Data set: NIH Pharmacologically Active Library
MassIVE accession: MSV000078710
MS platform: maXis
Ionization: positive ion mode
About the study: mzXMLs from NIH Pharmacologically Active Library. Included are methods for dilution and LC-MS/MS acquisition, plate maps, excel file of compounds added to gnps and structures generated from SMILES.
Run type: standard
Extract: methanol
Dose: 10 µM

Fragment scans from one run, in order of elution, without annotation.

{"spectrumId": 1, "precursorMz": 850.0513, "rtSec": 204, "mz_values": [808.0007, 808.9910, 675.9739, 311.9575, 807.5154, 314.9809, 645.4921, 807.3118, 809.0715, 563.9582, 357.9500, 549.8374, 807.8152, 430.8687, 679.0168, 552.0097, 153.0021, 346.9873, 370.0091, 411.9411, 635.9705, 655.9302, 380.9344, 538.2044, 728.2018, 676.4158, 807.8718, 695.9924, 785.0677, 808.0980, 456.8632, 583.9669, 676.9594, 728.4489, 798.1935, 317.1676], "intensity_values": [1000, 606, 566, 354, 297, 292, 269, 269, 269, 240, 234, 234, 234, 229, 223, 217, 211, 211, 206, 206, 206, 206, 200, 194, 189, 183, 183, 177, 177, 177, 171, 171, 171, 171, 171, 166]}

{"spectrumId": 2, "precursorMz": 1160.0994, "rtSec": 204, "mz_values": [239.0891, 240.0941, 660.9812, 242.0672, 135.0050, 184.1863, 207.0785, 520.8290, 454.0005, 678.0577, 313.0630, 386.2474, 268.0010, 1054.9473, 241.0621, 728.0032, 906.1589, 315.0621, 433.8442, 464.9774, 243.0808, 822.0475, 825.5892, 840.3920, 921.9662, 872.0251, 970.6420, 561.0432, 970.5179, 214.1898, 750.7593, 1109.5757, 194.1273, 763.1069, 905.1287, 810.6347], "intensity_values": [1000, 338, 221, 182, 171, 167, 167, 163, 160, 156, 152, 152, 148, 148, 133, 133, 129, 122, 122, 122, 118, 110, 106, 106, 99, 95, 95, 91, 76, 65, 65, 65, 57, 53, 38, 34]}

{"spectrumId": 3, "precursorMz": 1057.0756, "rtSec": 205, "mz_values": [943.9922, 922.0026, 183.0401, 944.9937, 136.0743, 302.2893, 494.7914, 944.0598, 613.3188, 841.9911, 447.3081, 928.0134, 541.6776, 430.9844, 775.9323, 1029.9252, 557.0151, 619.7134, 634.0547, 1030.9602, 1052.7507, 584.6838, 678.6435, 857.6154, 635.8752, 925.3052, 1015.7119, 515.9758, 685.8174, 416.7866, 752.9369, 793.8026, 924.4880, 1011.6057, 587.0443, 993.9274], "intensity_values": [1000, 587, 560, 550, 495, 459, 413, 395, 385, 385, 367, 358, 339, 330, 330, 330, 303, 293, 293, 275, 275, 266, 266, 266, 257, 257, 257, 248, 239, 211, 211, 211, 202, 202, 193, 193]}

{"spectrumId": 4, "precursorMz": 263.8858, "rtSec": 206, "mz_values": [263.8878, 182.9662, 181.9595, 104.0526, 183.9569, 261.9006, 129.9677, 108.8467, 145.0602, 216.9308, 216.9572, 184.9668, 58.8996, 166.9627, 157.9559, 105.0453, 103.0375, 236.8685, 120.9889, 64.9320, 108.0467, 156.9465, 173.9339, 160.1517, 198.9291, 223.1095, 102.0379, 189.2063, 243.9941, 76.9928, 149.0254], "intensity_values": [1000, 943, 742, 702, 621, 605, 419, 403, 403, 403, 403, 387, 347, 347, 339, 331, 314, 314, 306, 290, 290, 274, 266, 242, 242, 234, 226, 194, 177, 137, 40]}

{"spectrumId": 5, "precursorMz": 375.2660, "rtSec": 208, "mz_values": [261.8866, 263.8846, 182.9667, 155.9565, 262.8890, 184.9633, 104.0482, 145.0458, 360.9349, 83.0559, 158.1156, 259.0799, 127.0004, 253.1880, 236.8709, 181.9599, 165.0395, 172.8960, 313.9116, 125.8821], "intensity_values": [1000, 421, 175, 74, 74, 62, 42, 42, 42, 38, 38, 35, 35, 33, 33, 32, 31, 31, 31, 31]}

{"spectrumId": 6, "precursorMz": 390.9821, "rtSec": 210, "mz_values": [263.8853, 277.8987, 275.9030, 149.0265, 202.1045, 196.9875, 196.9681, 197.9887, 198.9824, 279.8932, 275.1411, 265.8836, 182.9630, 278.9026, 285.1880, 102.0922, 216.1224, 276.8936, 102.9628, 261.8896, 97.0834, 252.8840, 128.1048, 263.7692, 183.9730, 187.0923, 195.9856, 116.0511, 194.9650, 259.1062, 319.8601, 355.9347, 227.2069, 236.1125, 176.0929, 348.1971], "intensity_values": [1000, 853, 741, 512, 506, 465, 435, 435, 424, 388, 353, 329, 312, 300, 300, 288, 282, 282, 276, 276, 271, 271, 265, 259, 253, 247, 247, 235, 235, 235, 235, 235, 229, 224, 212, 212]}

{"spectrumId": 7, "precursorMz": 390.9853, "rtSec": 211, "mz_values": [277.8984, 194.9685, 263.8848, 196.9870, 279.8973, 265.8800, 196.9661, 202.1021, 275.9019, 198.9831, 261.8872, 390.9911, 144.0576, 123.1166, 96.0812, 102.0922, 110.0962, 116.0532, 182.9672, 195.9780, 117.0600, 172.1902, 197.0218, 272.7825, 219.8515, 97.0678, 149.0242, 153.0711, 246.8877, 264.8921, 128.1089, 138.0305, 389.2497, 197.9703, 122.0904, 159.0706], "intensity_values": [1000, 713, 675, 462, 462, 459, 433, 342, 325, 321, 297, 254, 213, 211, 144, 141, 139, 139, 129, 127, 124, 124, 124, 124, 117, 115, 115, 115, 115, 115, 112, 112, 112, 110, 108, 108]}

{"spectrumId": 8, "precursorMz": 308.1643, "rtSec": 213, "mz_values": [182.0477, 184.0442, 207.0446, 157.0527, 145.0578, 282.9272, 178.0979, 189.0284, 128.8944, 105.9058, 123.1173, 121.0809, 146.0687, 159.0529, 295.8976, 145.0386, 129.0459, 179.1673, 197.9702, 286.1299, 158.0530, 209.1026, 273.0685, 292.1913, 256.9611, 94.9111, 119.9643, 185.0517, 209.0336, 146.1048, 200.1042, 308.1622, 128.1589, 246.1283, 95.0605, 87.9153], "intensity_values": [1000, 422, 307, 281, 191, 191, 184, 181, 177, 170, 166, 159, 159, 159, 155, 152, 134, 134, 134, 134, 130, 130, 126, 126, 119, 116, 116, 116, 112, 108, 108, 108, 97, 87, 83, 65]}

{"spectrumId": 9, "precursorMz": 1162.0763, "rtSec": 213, "mz_values": [241.0691, 239.0865, 181.0486, 106.8542, 176.9576, 673.7890, 357.9238, 242.0720, 246.1314, 714.0604, 944.0035, 241.0156, 1091.7679, 549.1099, 588.0382, 829.7752, 919.3516, 893.4727, 944.1685, 139.0824, 653.7609, 841.9739, 285.1847, 922.9821, 239.1591, 296.8604, 298.1993, 491.9313, 599.8344, 578.2147, 991.8831, 145.8667, 261.1543, 736.9666, 939.6606, 183.1048], "intensity_values": [1000, 392, 291, 199, 182, 179, 172, 159, 155, 149, 142, 139, 135, 128, 128, 128, 128, 125, 125, 122, 115, 115, 112, 112, 108, 108, 108, 108, 108, 105, 105, 101, 101, 101, 101, 98]}

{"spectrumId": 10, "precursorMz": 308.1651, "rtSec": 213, "mz_values": [182.0482, 157.0529, 184.0452, 120.0577, 159.0502, 207.0430, 183.0455, 146.0725, 145.0483, 308.1656, 96.0644, 95.0609, 131.0203, 208.0410, 123.1195, 181.1815, 224.0669, 178.9861, 185.0553, 246.8969, 210.0650, 98.8960, 132.9502, 127.0549, 121.0765, 158.0655, 179.0101, 209.0421, 138.0959, 154.0131, 72.9570, 108.0691, 115.0819, 157.0188, 94.0521, 107.9784], "intensity_values": [1000, 418, 330, 254, 232, 184, 124, 122, 116, 91, 84, 81, 81, 79, 77, 77, 77, 76, 76, 76, 74, 73, 73, 71, 68, 68, 68, 68, 67, 67, 65, 65, 65, 65, 59, 59]}

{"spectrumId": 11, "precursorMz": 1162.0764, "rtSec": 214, "mz_values": [241.0673, 242.0754, 417.9169, 158.9651, 173.1997, 467.3581, 751.0321, 833.8391, 794.7505, 799.4875, 184.0756, 723.8849, 49.9447, 803.8886, 101.1312, 134.9565, 240.9167, 590.7681, 717.2015, 238.1352, 932.8762, 969.3405, 240.1049, 715.8004, 914.6926, 1029.7273, 605.4628, 817.9157, 182.0882, 239.0838, 343.7990, 943.9779, 963.9816, 1022.9367, 809.6265, 677.0527], "intensity_values": [1000, 302, 266, 260, 260, 260, 243, 243, 237, 237, 231, 225, 213, 213, 207, 201, 189, 189, 189, 183, 183, 183, 172, 172, 172, 172, 166, 166, 160, 160, 160, 160, 160, 160, 154, 148]}

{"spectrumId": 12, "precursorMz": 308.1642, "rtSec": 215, "mz_values": [182.0484, 207.0446, 157.0549, 120.0647, 147.9220, 143.0918, 145.0507, 159.0492, 108.0674, 160.8124, 146.0719, 184.0472, 160.1191, 179.0155, 185.0491, 226.0714, 123.1240, 152.9481, 158.0582, 209.0466, 139.8722, 165.0600, 186.0115, 152.1811, 184.1702, 149.9745, 154.0132, 143.1489, 136.9314, 171.0690, 256.8846, 183.0564, 178.2308, 225.0850, 125.1419, 164.0618], "intensity_values": [1000, 891, 767, 628, 489, 431, 409, 401, 394, 394, 387, 380, 358, 358, 358, 350, 328, 328, 328, 314, 307, 307, 292, 277, 270, 263, 263, 248, 234, 234, 234, 219, 197, 182, 131, 95]}

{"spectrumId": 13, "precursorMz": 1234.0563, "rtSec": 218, "mz_values": [313.0641, 314.0688, 753.7566, 945.0020, 370.0424, 993.7709, 937.5571, 405.8883, 331.0695, 107.9681, 1022.6825, 1195.5698, 507.8750, 570.3879, 832.4261, 944.0178, 567.1982, 333.0715, 922.0056, 943.9724, 370.2735, 398.0435, 644.3855, 397.9601, 1162.0869, 766.9277, 313.0096, 318.2107, 399.0249, 768.8415, 949.0797, 929.4573, 817.8022, 313.8870, 704.8154, 963.4012], "intensity_values": [1000, 314, 213, 175, 165, 162, 146, 143, 140, 133, 117, 117, 114, 114, 114, 114, 111, 108, 108, 108, 105, 105, 102, 98, 95, 92, 89, 89, 89, 89, 89, 86, 83, 79, 79, 79]}

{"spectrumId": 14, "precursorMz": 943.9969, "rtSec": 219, "mz_values": [313.0600, 943.9893, 270.9678, 358.9639, 225.9637, 386.9090, 575.4185, 282.0609, 540.7982, 734.9097, 346.0724, 367.0102, 513.8264, 617.9562, 557.8237, 247.3100, 314.0069, 413.8260, 427.0807, 766.7735, 851.6288, 495.6996, 527.0387, 160.9765, 390.9794, 768.8692, 861.6656, 292.0757, 767.5673, 398.0435, 603.4080, 191.2349, 654.9371, 367.9030, 551.8651, 594.6739], "intensity_values": [1000, 579, 352, 352, 314, 277, 277, 258, 251, 251, 239, 239, 233, 233, 226, 220, 220, 220, 220, 220, 220, 208, 208, 195, 189, 189, 189, 182, 182, 176, 170, 164, 164, 157, 145, 138]}

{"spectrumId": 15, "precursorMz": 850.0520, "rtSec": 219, "mz_values": [807.9943, 313.0626, 675.9678, 543.9426, 566.3311, 809.0153, 488.9651, 574.0076, 233.9858, 512.8389, 299.8927, 314.0845, 490.1188, 539.8914, 358.0068, 484.0178, 600.1368, 314.0457, 442.0161, 673.7479, 57.9640, 155.9756, 238.9407, 563.9536, 288.9176, 529.8341, 359.9563, 455.3249, 562.7372, 227.0000, 411.9298, 469.0120, 210.9140, 234.9702, 299.9686, 331.0515], "intensity_values": [1000, 297, 237, 193, 180, 177, 160, 157, 153, 147, 143, 143, 143, 143, 140, 140, 140, 137, 137, 137, 133, 133, 133, 133, 130, 130, 127, 127, 127, 123, 123, 123, 120, 120, 120, 120]}

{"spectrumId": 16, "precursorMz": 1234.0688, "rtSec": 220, "mz_values": [313.0613, 331.0818, 314.0619, 943.9889, 278.9941, 218.7521, 315.0807, 315.0586, 316.0523, 532.8115, 695.8826, 910.0700, 316.0912, 317.2493, 862.8638, 298.1410, 315.0665, 584.8959, 313.8482, 314.1092, 879.6357, 944.3583, 945.0312, 432.2831, 518.1711, 858.3563, 943.8997, 169.0291, 850.1426, 690.1663, 770.8240, 819.7101, 394.7823, 687.2310, 746.2132, 885.8802], "intensity_values": [1000, 180, 165, 114, 101, 99, 90, 81, 81, 81, 79, 79, 77, 77, 77, 73, 73, 71, 69, 69, 68, 68, 68, 66, 66, 66, 66, 64, 64, 60, 60, 60, 54, 54, 54, 54]}

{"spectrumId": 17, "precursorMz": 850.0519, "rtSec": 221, "mz_values": [807.9905, 675.9932, 809.0017, 249.9116, 227.9245, 451.9422, 173.9917, 320.9254, 378.9988, 471.9502, 677.0168, 629.8024, 358.9300, 187.0634, 289.0089, 236.9666, 360.3303, 129.9451, 523.7587, 563.9418, 808.0760, 129.9973, 454.9470, 566.0944, 693.8156, 788.6860, 141.9773, 411.9293, 543.9508, 561.0860, 810.0204, 238.9530, 364.0916, 694.0088, 694.8959, 729.6962], "intensity_values": [1000, 372, 256, 240, 231, 207, 198, 198, 194, 194, 194, 190, 186, 182, 182, 174, 174, 165, 165, 161, 161, 157, 157, 157, 153, 153, 149, 149, 149, 149, 149, 145, 145, 145, 145, 145]}

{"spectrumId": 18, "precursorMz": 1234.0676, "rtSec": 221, "mz_values": [313.0643, 314.0612, 315.0593, 332.0481, 361.2451, 238.1476, 734.0575, 324.0671, 784.3157, 808.6192, 664.1528, 829.1277, 944.0116, 1034.5746, 317.0969, 596.8551, 977.6995, 79.9743, 791.1921, 1043.8329, 124.9772, 1051.7377, 1228.9702, 197.0668, 857.6101, 219.0260, 924.0226, 310.1360, 936.7165, 150.9339, 774.7025, 902.9451, 1230.0032, 1230.9933, 600.9855, 806.6566], "intensity_values": [1000, 357, 251, 246, 237, 227, 227, 222, 222, 213, 198, 198, 198, 198, 193, 193, 193, 179, 179, 179, 169, 169, 169, 164, 164, 155, 155, 145, 140, 135, 135, 121, 121, 116, 97, 97]}

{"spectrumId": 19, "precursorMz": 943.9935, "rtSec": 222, "mz_values": [944.0058, 943.9833, 395.4704, 442.6646, 302.7670, 388.4488, 332.2147, 383.2025, 521.7969, 758.4243, 451.9037, 576.7366, 451.4723, 560.7933, 697.8470, 604.7576, 615.9388, 697.8839, 902.9504, 902.0656, 611.8409, 677.9695, 802.0048, 487.0478, 532.0947, 630.3965, 903.0282, 388.8922, 565.9756, 399.2911, 589.6076, 921.9722, 286.9080, 819.9147, 782.4266, 502.7967], "intensity_values": [1000, 400, 375, 356, 306, 300, 269, 256, 231, 231, 225, 225, 219, 219, 206, 200, 200, 200, 200, 194, 188, 188, 188, 181, 181, 181, 181, 175, 169, 156, 156, 156, 144, 119, 112, 106]}

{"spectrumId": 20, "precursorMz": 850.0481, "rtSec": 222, "mz_values": [807.9971, 339.9350, 328.9723, 675.9720, 302.9505, 336.7098, 451.9612, 675.9526, 680.8799, 187.9463, 655.9812, 107.9701, 154.9977, 391.9360, 743.2526, 329.1347, 545.0085, 694.0143, 235.9595, 265.2322, 546.0777, 806.4525, 810.0013, 563.6721, 653.8980, 318.9459, 695.9556, 701.1844, 359.0164, 808.9933, 245.9596, 676.9749, 715.7949, 155.9880, 551.9956, 563.9666], "intensity_values": [1000, 189, 187, 160, 147, 141, 136, 136, 128, 120, 120, 117, 117, 117, 115, 112, 109, 109, 107, 107, 107, 107, 107, 101, 101, 99, 99, 99, 96, 96, 93, 93, 91, 88, 88, 88]}

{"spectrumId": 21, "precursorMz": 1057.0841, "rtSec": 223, "mz_values": [943.9833, 136.0756, 130.9884, 532.7147, 482.1977, 531.9892, 789.8821, 946.0000, 507.5967, 179.0260, 489.8014, 84.9988, 696.7960, 295.9249, 633.8593, 831.8172, 556.9070, 947.9882, 469.3049, 564.7878, 826.1899, 924.0161, 930.9380, 107.9618, 553.0905, 757.2957, 699.0674, 702.9880, 945.0244, 436.7593, 947.0202, 944.9634, 638.4776, 921.9783, 934.1896, 936.3322], "intensity_values": [1000, 373, 206, 202, 197, 197, 197, 197, 180, 175, 175, 171, 171, 167, 158, 158, 154, 154, 149, 149, 136, 136, 136, 123, 123, 123, 118, 118, 118, 114, 114, 101, 96, 96, 96, 79]}

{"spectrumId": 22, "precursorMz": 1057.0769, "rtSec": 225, "mz_values": [943.9846, 136.0752, 137.0719, 480.4687, 569.5706, 944.9893, 211.9964, 500.8976, 922.0081, 945.0399, 217.0774, 213.1513, 699.2203, 756.6827, 226.9670, 813.7433, 132.9915, 853.7964, 135.0021, 395.1342, 933.1561, 642.9363, 585.8203, 138.0468, 295.0936, 489.1454, 669.8118, 670.9117, 867.6818, 460.8325, 775.1400, 930.2037, 674.0784, 809.8759, 668.8901, 677.9491], "intensity_values": [1000, 625, 528, 403, 375, 368, 347, 340, 340, 333, 326, 306, 306, 306, 299, 292, 285, 285, 278, 278, 278, 271, 264, 257, 257, 257, 236, 222, 222, 215, 201, 201, 194, 194, 188, 188]}

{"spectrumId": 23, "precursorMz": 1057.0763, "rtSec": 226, "mz_values": [943.9835, 136.0732, 137.0748, 107.9713, 499.8514, 205.0558, 132.9938, 491.4283, 259.1544, 114.1019, 658.6912, 658.9057, 691.6572, 754.6694, 894.6452, 158.9576, 772.6485, 945.0063, 964.7237, 62.9207, 795.8229, 764.9558, 377.1837, 891.7603, 965.4409, 869.6704, 878.0425, 945.9553, 570.6969, 588.1735, 559.8090, 671.7036, 884.0151, 623.1023, 798.6102, 922.0271], "intensity_values": [1000, 450, 391, 384, 377, 351, 338, 331, 305, 292, 285, 285, 271, 252, 252, 245, 245, 245, 238, 232, 232, 219, 212, 212, 212, 205, 205, 205, 199, 199, 192, 192, 185, 179, 179, 179]}

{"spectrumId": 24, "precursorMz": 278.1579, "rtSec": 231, "mz_values": [246.1274, 149.9402, 202.1095, 276.1886, 244.1043, 263.1198, 158.9751, 248.1055, 116.1219, 144.0815, 247.9770, 226.9759, 116.0382, 121.0611, 133.9296, 245.9924, 183.9892, 131.9400, 207.8296, 132.9318, 245.1206, 258.1140, 226.9564, 265.1026, 131.0841, 219.1171, 123.1107, 202.0883], "intensity_values": [1000, 725, 477, 477, 459, 440, 422, 422, 413, 413, 413, 404, 385, 385, 376, 376, 367, 358, 349, 312, 303, 284, 266, 266, 229, 211, 174, 138]}

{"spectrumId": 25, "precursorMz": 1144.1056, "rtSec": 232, "mz_values": [223.0946, 223.1363, 224.0927, 777.6687, 222.1533, 541.3998, 943.9851, 607.0703, 352.7838, 225.0998, 290.9135, 978.0725, 571.8385, 224.1363, 381.9102, 825.0349, 936.8196, 419.9090, 466.8807, 509.4954, 921.9786, 944.9759, 315.8576, 241.1052, 413.0893, 712.9014, 863.2494, 940.0023, 995.6413, 401.8884, 688.7812, 225.1894, 823.7092, 1083.0782, 610.8766, 703.7061], "intensity_values": [1000, 358, 332, 252, 234, 230, 226, 221, 217, 212, 203, 195, 190, 181, 173, 173, 164, 155, 155, 155, 150, 150, 146, 142, 137, 133, 128, 128, 128, 124, 124, 119, 119, 115, 111, 111]}

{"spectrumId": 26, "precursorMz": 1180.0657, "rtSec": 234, "mz_values": [259.0586, 943.9909, 260.0656, 136.0663, 921.1448, 121.9607, 265.1091, 930.8351, 263.1845, 189.0613, 640.6018, 944.9621, 137.0245, 827.5637, 835.8174, 256.0622, 491.1150, 627.7112, 795.4467, 223.0025, 945.0100, 263.1296, 468.2105, 261.0578, 434.9395, 1007.7483, 277.0560, 406.8191, 677.6953, 945.9888, 225.7752, 880.3795, 1031.7084, 630.2319, 824.7549, 722.0496], "intensity_values": [1000, 217, 144, 103, 99, 97, 91, 85, 83, 75, 75, 73, 71, 71, 69, 67, 67, 65, 65, 61, 61, 59, 59, 57, 57, 57, 55, 53, 53, 51, 49, 49, 47, 45, 45, 43]}

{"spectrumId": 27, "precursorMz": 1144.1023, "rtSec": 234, "mz_values": [223.0937, 224.0965, 499.3398, 107.9639, 82.0739, 399.2117, 404.8745, 280.9355, 754.7185, 945.0007, 71.0604, 162.8175, 780.6910, 430.8276, 599.2740, 758.8303, 944.0018, 193.1193, 223.1304, 765.8587, 957.3751, 303.0893, 520.7521, 1094.6766, 173.1024, 201.8705, 943.9484, 1020.5322, 573.6771, 645.7502, 514.9277, 913.8624, 225.0909, 460.9009, 693.1969, 534.2089], "intensity_values": [1000, 278, 198, 168, 154, 146, 146, 143, 139, 139, 135, 135, 135, 132, 132, 132, 132, 125, 125, 125, 125, 121, 121, 121, 117, 110, 106, 106, 103, 103, 99, 99, 95, 95, 92, 88]}

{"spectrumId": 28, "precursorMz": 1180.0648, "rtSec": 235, "mz_values": [259.0581, 943.9956, 230.2651, 178.9116, 491.8253, 111.1428, 241.0743, 562.0856, 852.2850, 190.8800, 944.9922, 908.6113, 159.9704, 659.0333, 1047.9655, 227.7712, 257.1046, 1041.8914, 305.2517, 260.0695, 920.4019, 732.0527, 470.0081, 687.7108, 186.7776, 275.0982, 867.2889, 1098.6970, 99.0999, 1014.0065, 105.9201, 921.9933, 233.1280, 754.3521, 995.8925, 956.0884], "intensity_values": [1000, 161, 107, 103, 97, 93, 93, 93, 91, 89, 87, 85, 83, 83, 82, 80, 78, 78, 76, 74, 74, 72, 70, 68, 66, 66, 66, 64, 62, 62, 58, 56, 52, 52, 52, 50]}

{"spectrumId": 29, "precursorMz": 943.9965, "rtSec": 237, "mz_values": [943.9976, 498.4992, 107.9680, 133.9861, 433.4670, 851.1693, 215.1520, 259.0581, 599.8974, 820.7639, 156.9439, 349.9334, 460.4948, 807.9678, 837.8781, 356.9077, 789.0375, 408.2853, 552.7580, 900.3207, 540.8208, 910.6517, 241.1020, 661.6823, 817.0959, 941.0638, 506.1896, 866.2924, 778.3567, 654.1473, 535.8820], "intensity_values": [1000, 513, 436, 367, 350, 316, 308, 308, 291, 282, 273, 273, 265, 256, 256, 248, 248, 239, 239, 239, 222, 214, 197, 197, 197, 188, 145, 103, 85, 68, 43]}

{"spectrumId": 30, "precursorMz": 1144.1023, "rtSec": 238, "mz_values": [223.0949, 224.0957, 943.9996, 758.2653, 226.9998, 719.7567, 163.0689, 101.0631, 215.8679, 219.1348, 562.8029, 845.7720, 223.9426, 943.8928, 183.1963, 764.6910, 944.0745, 225.0997, 1039.7013, 225.7810, 894.6862, 945.5567, 46.9131, 860.0065, 223.0381, 945.0013, 837.9357, 687.3765, 285.1677, 222.1651, 949.6493, 222.8984, 224.1422, 783.6573, 921.9962, 832.2648], "intensity_values": [1000, 322, 241, 91, 84, 81, 71, 69, 69, 69, 69, 69, 68, 66, 64, 64, 64, 63, 63, 61, 61, 61, 60, 60, 55, 55, 53, 51, 50, 48, 48, 46, 46, 45, 41, 40]}

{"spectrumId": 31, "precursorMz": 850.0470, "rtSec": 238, "mz_values": [807.9908, 808.9980, 675.9792, 808.0650, 431.9615, 696.0062, 349.9483, 525.0389, 808.1386, 542.7294, 546.8918, 592.5494, 693.9670, 485.7748, 339.9460, 388.9824, 394.9085, 632.8173, 201.0455, 256.9737, 492.0502, 358.9976, 550.0380, 410.9923, 225.9844, 362.0320, 408.7802, 523.9677, 278.1534, 676.9800, 289.9941, 461.9737, 650.7513, 249.7352, 303.0717, 360.2544], "intensity_values": [1000, 309, 295, 282, 264, 232, 209, 209, 209, 205, 195, 195, 195, 191, 186, 182, 182, 182, 177, 177, 177, 173, 173, 168, 164, 164, 164, 164, 155, 155, 146, 146, 146, 141, 141, 141]}

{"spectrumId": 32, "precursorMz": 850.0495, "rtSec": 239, "mz_values": [807.9985, 251.9607, 331.9572, 809.0126, 442.7903, 228.8960, 188.8642, 368.9724, 430.9431, 806.6108, 794.8179, 142.9346, 525.1166, 267.9033, 431.1704, 448.9302, 275.9307, 766.6298, 523.9577, 655.9748, 241.1051, 175.9899, 675.9835, 521.9152, 524.2686, 431.9684, 543.9869, 581.9631, 276.9863, 809.9760, 436.9340, 810.0244, 536.8617, 696.0397, 807.9058, 451.9446], "intensity_values": [1000, 137, 127, 125, 120, 117, 115, 115, 112, 112, 110, 108, 103, 100, 100, 100, 98, 98, 95, 95, 93, 90, 90, 88, 88, 86, 86, 86, 81, 81, 78, 78, 76, 76, 76, 73]}

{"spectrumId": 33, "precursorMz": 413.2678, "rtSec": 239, "mz_values": [178.0319, 150.0378, 264.8726, 292.1129, 411.1982, 276.9598, 243.0033, 303.0268, 292.1504, 137.0571, 352.8660, 276.0199, 288.2345, 323.2183, 178.0607, 151.0365, 239.2391, 411.1377, 109.0087, 391.7627], "intensity_values": [1000, 313, 281, 276, 276, 260, 254, 222, 211, 200, 200, 195, 195, 195, 189, 184, 108, 108, 86, 43]}

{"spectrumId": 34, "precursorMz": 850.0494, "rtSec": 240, "mz_values": [808.0014, 810.0104, 675.9763, 161.0320, 458.3279, 548.9792, 808.1039, 802.6759, 297.9312, 471.9628, 563.9510, 543.9578, 244.9213, 655.9814, 807.8889, 345.0327, 401.9482, 810.0683, 359.9713, 583.9573, 328.9724, 430.9597, 505.9391, 568.3646, 809.0277, 813.1982, 517.7723, 564.9298, 602.2300, 319.9384, 502.1767, 460.3498, 532.8526, 559.9973, 299.9305, 562.1658], "intensity_values": [1000, 592, 376, 357, 331, 318, 318, 312, 299, 299, 293, 280, 274, 261, 261, 255, 255, 255, 248, 248, 236, 236, 236, 236, 236, 236, 223, 223, 223, 217, 217, 210, 210, 210, 204, 204]}

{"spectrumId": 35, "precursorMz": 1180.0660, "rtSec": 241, "mz_values": [259.0572, 943.9896, 260.0582, 945.0132, 946.0625, 944.8962, 155.8712, 59.9984, 516.9574, 1018.8732, 146.1481, 783.1006, 397.2932, 752.6420, 244.0531, 667.2490, 704.2446, 734.0410, 948.7177, 956.6053, 261.0688, 98.0585, 562.3358, 642.4669, 687.6899, 943.8626, 942.6768, 257.1365, 186.1064, 918.6395, 395.2647, 730.5510, 1023.9428, 872.8895, 948.7974, 834.6611], "intensity_values": [1000, 210, 198, 106, 86, 80, 77, 74, 71, 69, 68, 66, 64, 63, 61, 61, 61, 61, 60, 60, 57, 55, 55, 55, 55, 55, 54, 52, 51, 51, 48, 48, 48, 46, 46, 44]}

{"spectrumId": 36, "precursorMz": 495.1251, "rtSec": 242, "mz_values": [259.0572, 260.0578, 179.8072, 288.9614, 251.2031, 187.9982, 104.0664, 232.8728, 261.0706, 339.0476, 188.9491, 267.0147, 256.9004, 371.1701, 373.0206, 192.0973, 346.1501, 243.1243, 356.9379, 262.7810, 288.1399, 293.1684, 317.9408, 372.2445, 260.7170, 286.8845, 449.6980, 259.7634, 288.0689], "intensity_values": [1000, 326, 142, 134, 129, 124, 107, 102, 102, 102, 95, 90, 82, 82, 82, 80, 77, 75, 72, 70, 70, 67, 55, 55, 52, 45, 40, 37, 32]}

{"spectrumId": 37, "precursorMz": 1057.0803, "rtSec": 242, "mz_values": [943.9940, 585.8587, 158.9676, 477.8546, 136.0739, 428.9911, 429.8531, 427.1875, 494.5435, 378.0267, 604.2978, 609.7751, 821.3630, 287.1576, 873.0895, 348.6615, 366.9414, 474.7706, 259.0710, 596.8645, 457.8210, 813.5899, 780.8243, 444.2029, 617.7580, 944.9726, 66.0951, 152.0480, 414.8872, 688.7864, 525.8420, 132.9961, 1040.9343, 939.2396, 618.7972, 853.9882], "intensity_values": [1000, 505, 474, 464, 443, 443, 443, 433, 433, 423, 412, 402, 392, 381, 381, 371, 371, 371, 361, 351, 340, 340, 330, 320, 320, 320, 309, 309, 309, 309, 289, 268, 268, 258, 247, 247]}

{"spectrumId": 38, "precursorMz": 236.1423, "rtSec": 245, "mz_values": [142.1230, 222.1414, 136.0550, 155.1316, 143.1297, 114.9538, 90.0254, 138.0542, 124.1109, 69.9307, 82.9670, 209.0939, 151.0634, 141.8373, 188.1456], "intensity_values": [1000, 303, 270, 265, 227, 222, 216, 216, 211, 184, 184, 178, 173, 162, 151]}

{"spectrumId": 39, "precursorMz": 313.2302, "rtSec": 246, "mz_values": [313.2268, 212.1453, 185.1172, 198.1254, 184.1107, 183.1021, 106.9694, 216.1107, 168.0859, 155.9383, 167.0861, 211.1336, 179.1380, 237.1473, 210.1313, 269.2189, 254.1770, 98.1009, 241.9341, 166.0895, 202.1025, 233.0064, 63.0897, 196.1152, 278.1834, 294.2292, 156.0899, 165.0730, 168.0007, 171.0950, 199.1341, 227.1199, 105.0381, 134.0747, 227.0989, 255.1585], "intensity_values": [1000, 500, 490, 442, 405, 384, 305, 300, 295, 279, 279, 268, 263, 258, 253, 253, 247, 237, 237, 232, 232, 232, 205, 205, 200, 200, 189, 189, 189, 189, 189, 184, 179, 179, 179, 174]}

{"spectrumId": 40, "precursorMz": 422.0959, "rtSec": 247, "mz_values": [165.0721, 123.0256, 166.0764, 65.9011, 165.0063, 92.8727, 124.9683, 109.0482, 217.1390, 113.0265, 362.8962, 216.9454, 337.1849, 135.0629, 313.2062, 122.9981, 206.0917, 331.2252, 404.0959, 124.0272, 145.0458, 299.8341, 140.1500, 141.1083, 420.0966, 238.0186, 338.2383, 177.0344, 307.1568, 358.0029, 402.0920, 422.0979, 161.0775, 351.1671, 286.9115], "intensity_values": [1000, 305, 273, 103, 86, 84, 82, 81, 78, 76, 66, 65, 63, 61, 61, 60, 60, 60, 57, 55, 55, 55, 53, 53, 53, 52, 52, 50, 50, 48, 48, 45, 39, 36, 32]}
